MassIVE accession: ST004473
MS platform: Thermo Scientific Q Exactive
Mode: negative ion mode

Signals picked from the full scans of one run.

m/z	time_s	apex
215.093	161	1.5e7
257.103	161	8.4e6
239.093	161	7.1e6
99.045	161	5.9e6
157.051	161	5.7e6
329.161	161	5.3e6
257.140	161	5.1e6
463.328	161	4.8e6
313.166	161	3.9e6
287.114	161	3.7e6
87.009	161	3.4e6
301.166	161	3.3e6
231.088	161	3.2e6
144.046	161	2.8e6
371.208	161	2.5e6
97.066	161	2.5e6
275.114	161	2.3e6
139.077	161	2.1e6
111.045	161	1.7e6
185.082	161	7.5e6
199.098	161	3.1e6
213.113	161	2.4e6
289.166	161	2.0e6
185.118	161	5.0e6
245.103	161	4.4e6
227.093	161	3.7e6
155.071	161	3.6e6
317.125	161	3.1e6
361.151	161	2.5e6
134.895	162	5.1e6
136.892	162	1.8e6
331.140	162	1.2e7
241.108	162	6.1e6
271.119	162	5.7e6
319.140	162	5.0e6
333.156	162	2.8e6
321.156	162	2.1e6
201.077	162	4.8e6
317.161	162	3.5e6
305.161	162	1.7e6
171.103	163	4.7e6
351.122	163	4.4e6
602.347	163	3.5e6
349.143	163	3.2e6
554.347	163	2.7e6
582.378	163	2.4e6
409.164	163	2.4e6
315.218	163	2.3e6
407.184	163	2.2e6
335.127	163	2.2e6
337.107	163	2.2e6
363.122	163	1.9e6
407.148	163	1.9e6
277.085	163	1.7e6
393.278	163	1.9e7
353.138	163	2.9e6
321.112	163	2.3e6
337.143	163	2.0e6
323.127	163	1.6e6
365.247	163	4.6e7
307.096	163	9.6e6
293.080	163	5.5e6
295.096	163	3.6e6
299.223	163	2.8e6
279.101	163	2.5e6
301.202	163	2.1e6
309.112	163	2.1e6
379.153	163	1.7e6
285.208	163	4.5e6
619.290	163	2.0e6
257.176	163	1.9e6
237.054	163	1.7e6
578.303	164	1.1e7
96.970	164	6.9e6
500.279	164	4.0e6
599.321	164	3.9e6
480.310	164	3.6e6
524.279	164	3.3e6
452.279	164	3.3e6
560.330	164	3.0e6
243.160	164	1.9e6
602.303	164	3.7e6
531.306	164	2.8e6
98.967	164	2.4e6
530.302	165	1.1e7
558.334	165	1.0e7
554.303	165	4.5e6
532.299	165	3.3e6
144.970	165	2.2e6
140.976	166	6.8e6
70.946	166	5.8e6
72.943	166	4.7e6
193.979	166	4.3e6
87.973	166	4.0e6
301.983	166	1.7e6
142.973	167	6.5e6
197.973	167	2.9e6
89.970	168	2.8e6
195.976	169	5.8e6
92.928	179	5.3e6
